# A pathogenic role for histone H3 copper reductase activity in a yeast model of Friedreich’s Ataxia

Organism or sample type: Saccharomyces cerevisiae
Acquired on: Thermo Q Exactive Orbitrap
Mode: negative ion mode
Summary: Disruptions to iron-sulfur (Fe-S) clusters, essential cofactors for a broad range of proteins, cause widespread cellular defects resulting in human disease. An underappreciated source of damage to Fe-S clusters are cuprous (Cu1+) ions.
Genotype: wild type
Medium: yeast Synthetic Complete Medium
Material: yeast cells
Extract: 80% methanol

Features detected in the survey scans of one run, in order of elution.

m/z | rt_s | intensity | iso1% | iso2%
763.5733 | 967 | 3.9e5 | - | -
144.9530 | 967 | 3.8e5 | - | -
555.6885 | 967 | 3.8e5 | - | -
202.9004 | 967 | 3.8e5 | - | -
928.4189 | 967 | 3.8e5 | - | -
844.5517 | 967 | 3.7e5 | 83 | -
279.8658 | 967 | 3.6e5 | - | -
800.6396 | 967 | 3.5e5 | - | -
793.5753 | 967 | 3.5e5 | - | -
988.4203 | 967 | 3.4e5 | - | -
465.7811 | 967 | 3.4e5 | - | -
654.5927 | 967 | 3.4e5 | - | -
816.5503 | 967 | 3.4e5 | - | -
701.6511 | 967 | 3.3e5 | - | -
952.4622 | 967 | 3.3e5 | - | -
265.8692 | 967 | 3.3e5 | - | -
284.8481 | 967 | 3.2e5 | - | -
892.4612 | 967 | 3.1e5 | - | -
382.7885 | 967 | 3.1e5 | - | -
305.8230 | 967 | 3.1e5 | - | -
125.0341 | 967 | 3.1e5 | - | -
843.5532 | 967 | 2.9e5 | - | -
778.5940 | 967 | 2.9e5 | - | -
405.7789 | 967 | 2.9e5 | - | -
557.1877 | 967 | 2.8e5 | 73 | -
526.2067 | 967 | 2.8e5 | - | -
579.7344 | 967 | 2.8e5 | - | -
302.8564 | 967 | 2.7e5 | - | -
375.7863 | 967 | 2.7e5 | - | -
762.5738 | 967 | 2.5e5 | - | -
368.7914 | 967 | 2.3e5 | - | -
992.4174 | 967 | 2.3e5 | - | -
602.7253 | 967 | 2.2e5 | - | -
241.9101 | 967 | 2.2e5 | - | -
70.7437 | 967 | 2.2e5 | - | -
511.6996 | 967 | 2.2e5 | - | -
863.5297 | 967 | 2.2e5 | - | -
72.9613 | 967 | 2.2e5 | - | -
563.7390 | 967 | 2.2e5 | - | -
195.9408 | 967 | 2.2e5 | - | -
488.2332 | 967 | 2.1e5 | - | -
739.6079 | 967 | 2.1e5 | - | -
381.8203 | 967 | 2.1e5 | - | -
878.5503 | 967 | 2.1e5 | - | -
334.8372 | 967 | 2.0e5 | - | -
74.9612 | 967 | 2.0e5 | - | -
805.5984 | 967 | 2.0e5 | - | -
138.0658 | 967 | 1.9e5 | - | -
199.9182 | 967 | 1.9e5 | - | -
576.1851 | 967 | 1.8e5 | - | -
597.1859 | 967 | 1.8e5 | - | -
777.5630 | 967 | 1.8e5 | - | -
238.8178 | 967 | 1.7e5 | - | -
123.9792 | 967 | 1.6e5 | - | -
158.9688 | 967 | 1.6e5 | - | -
557.2072 | 967 | 1.6e5 | - | -
497.2306 | 967 | 1.5e5 | - | -
244.8922 | 967 | 1.4e5 | - | -
114.9788 | 967 | 1.4e5 | - | -
120.9794 | 967 | 1.3e5 | - | -
850.5082 | 970 | 1.3e6 | 13 | 75
505.7279 | 970 | 1.2e6 | - | -
440.7682 | 970 | 1.1e6 | - | -
606.6836 | 970 | 1.1e6 | 45 | 22
116.9449 | 970 | 1.0e6 | - | -
836.5971 | 970 | 9.6e5 | 25 | 82
694.6172 | 970 | 9.1e5 | 66 | 45
594.6616 | 970 | 8.4e5 | - | -
698.6847 | 970 | 8.4e5 | - | -
236.8223 | 970 | 7.6e5 | - | -
378.7680 | 970 | 7.5e5 | - | -
678.6371 | 970 | 7.4e5 | - | -
725.6179 | 970 | 7.1e5 | 65 | 31
296.8227 | 970 | 6.9e5 | - | -
116.9537 | 970 | 6.6e5 | - | -
693.6201 | 970 | 6.6e5 | - | -
116.9244 | 970 | 6.2e5 | - | -
100.9631 | 970 | 5.6e5 | - | -
455.7505 | 970 | 5.5e5 | - | -
159.9639 | 970 | 5.2e5 | - | -
486.7505 | 970 | 4.9e5 | - | -
541.6928 | 970 | 4.6e5 | - | -
236.7631 | 970 | 4.5e5 | - | -
854.5055 | 970 | 4.2e5 | - | -
794.5737 | 970 | 4.2e5 | - | -
487.7493 | 970 | 4.2e5 | 43 | -
543.6840 | 970 | 4.1e5 | - | -
990.4186 | 970 | 3.9e5 | - | -
662.6180 | 970 | 3.9e5 | - | -
362.8587 | 970 | 3.8e5 | - | -
160.8935 | 970 | 3.5e5 | - | -
503.7372 | 970 | 3.5e5 | - | -
764.5732 | 970 | 3.3e5 | - | -
677.6066 | 970 | 3.3e5 | - | -
900.5961 | 970 | 3.2e5 | - | -
160.9717 | 970 | 3.2e5 | - | -
740.6381 | 970 | 3.1e5 | - | -
240.8627 | 970 | 3.0e5 | - | -
687.6621 | 970 | 2.9e5 | - | -
619.6880 | 970 | 2.8e5 | - | -
116.9636 | 970 | 2.7e5 | - | -
198.8294 | 970 | 2.7e5 | - | -
116.9666 | 970 | 2.7e5 | - | -
894.5305 | 970 | 2.5e5 | - | -
116.9691 | 970 | 2.4e5 | - | -
686.6629 | 970 | 2.4e5 | - | -
732.5731 | 970 | 2.4e5 | - | -
116.9471 | 970 | 2.4e5 | - | -
579.6487 | 970 | 2.4e5 | - | -
792.5033 | 970 | 2.1e5 | - | -
706.5613 | 970 | 2.1e5 | - | -
679.6050 | 970 | 2.1e5 | - | -
460.8168 | 970 | 2.1e5 | - | -
236.8854 | 970 | 2.1e5 | - | -
190.9353 | 970 | 1.9e5 | - | -
160.9212 | 970 | 1.9e5 | - | -
312.8353 | 970 | 1.8e5 | - | -
625.1639 | 970 | 1.7e5 | - | -
717.6461 | 970 | 1.7e5 | - | -
139.9555 | 970 | 1.7e5 | - | -
143.9514 | 970 | 1.6e5 | - | -
506.2300 | 970 | 1.6e5 | - | -
547.2083 | 970 | 1.6e5 | - | -
130.9737 | 970 | 1.6e5 | - | -
198.9773 | 970 | 1.6e5 | - | -
336.6520 | 970 | 1.6e5 | - | -
160.9612 | 970 | 1.6e5 | - | -
272.8369 | 970 | 1.5e5 | - | -
234.9256 | 970 | 1.5e5 | - | -
434.7929 | 970 | 1.4e5 | - | -
72.9517 | 970 | 1.3e5 | - | -
116.9725 | 973 | 9.1e5 | - | -
236.9017 | 973 | 6.4e5 | - | -
116.9754 | 973 | 5.1e5 | - | -
116.9615 | 973 | 4.4e5 | - | -
198.9356 | 973 | 4.3e5 | - | -
236.9100 | 973 | 3.8e5 | - | -
263.0966 | 973 | 3.7e5 | - | -
116.9418 | 973 | 3.5e5 | - | -
160.9278 | 973 | 3.4e5 | - | -
179.9283 | 973 | 2.9e5 | - | -
160.9536 | 973 | 2.6e5 | - | -
160.9759 | 973 | 2.6e5 | - | -
236.8138 | 973 | 2.3e5 | - | -
525.2078 | 973 | 2.1e5 | - | -
856.5742 | 973 | 2.0e5 | - | -
72.9750 | 973 | 1.9e5 | - | -
159.0051 | 973 | 1.9e5 | - | -
95.9944 | 973 | 1.5e5 | - | -
210.8805 | 976 | 4.6e5 | - | -
236.8702 | 976 | 3.9e5 | - | -
198.9117 | 976 | 3.0e5 | - | -
198.9420 | 976 | 2.5e5 | - | -
236.8084 | 976 | 2.2e5 | - | -
160.9194 | 976 | 1.7e5 | - | -
116.9437 | 979 | 9.6e5 | - | -
116.9498 | 979 | 2.7e5 | - | -
116.9649 | 979 | 2.1e5 | - | -
116.9536 | 982 | 5.2e5 | - | -
116.9928 | 982 | 2.7e5 | - | -
72.9613 | 982 | 1.8e5 | - | -
198.9171 | 982 | 9.9e4 | - | -
72.9756 | 986 | 1.2e5 | - | -
95.9743 | 986 | 1.1e5 | - | -
131.0811 | 986 | 9.3e4 | - | -
266.0099 | 989 | 1.0e5 | - | -
232.9042 | 989 | 7.8e4 | - | -
147.0662 | 989 | 7.0e4 | - | -
71.0124 | 996 | 5.4e4 | - | -
171.1125 | 996 | 4.7e4 | - | -
231.0201 | 996 | 4.4e4 | - | -
88.0389 | 999 | 1.2e5 | - | -
307.0795 | 999 | 3.8e4 | - | -
125.0230 | 999 | 3.2e4 | - | -
567.6950 | 999 | 2.4e4 | - | -
182.9542 | 1002 | 4.1e4 | - | -
658.6665 | 1002 | 3.4e4 | - | -
157.0968 | 1002 | 2.9e4 | - | -
182.9360 | 1006 | 4.2e4 | - | -
620.7111 | 1006 | 2.3e4 | - | -
154.0608 | 1009 | 3.4e5 | - | -
281.1071 | 1009 | 1.3e5 | 13 | -
416.7629 | 1009 | 2.1e4 | - | -
460.7537 | 1009 | 1.9e4 | - | -
385.8095 | 1009 | 1.9e4 | - | -
480.7363 | 1013 | 3.9e4 | - | -
245.0537 | 1013 | 2.5e4 | - | -
580.6935 | 1013 | 1.7e4 | - | -
144.9740 | 1016 | 1.0e5 | - | -
398.7909 | 1016 | 3.9e4 | - | -
254.8621 | 1016 | 3.3e4 | - | -
442.7815 | 1016 | 2.1e4 | - | -
294.8506 | 1016 | 2.0e4 | - | -
403.9218 | 1016 | 1.9e4 | - | -
342.8244 | 1023 | 8.0e4 | - | -
182.9546 | 1023 | 4.0e4 | - | -
404.8249 | 1023 | 2.2e4 | - | -
464.7622 | 1023 | 2.0e4 | - | -
269.8795 | 1027 | 2.0e4 | - | -
344.8224 | 1027 | 1.8e4 | - | -
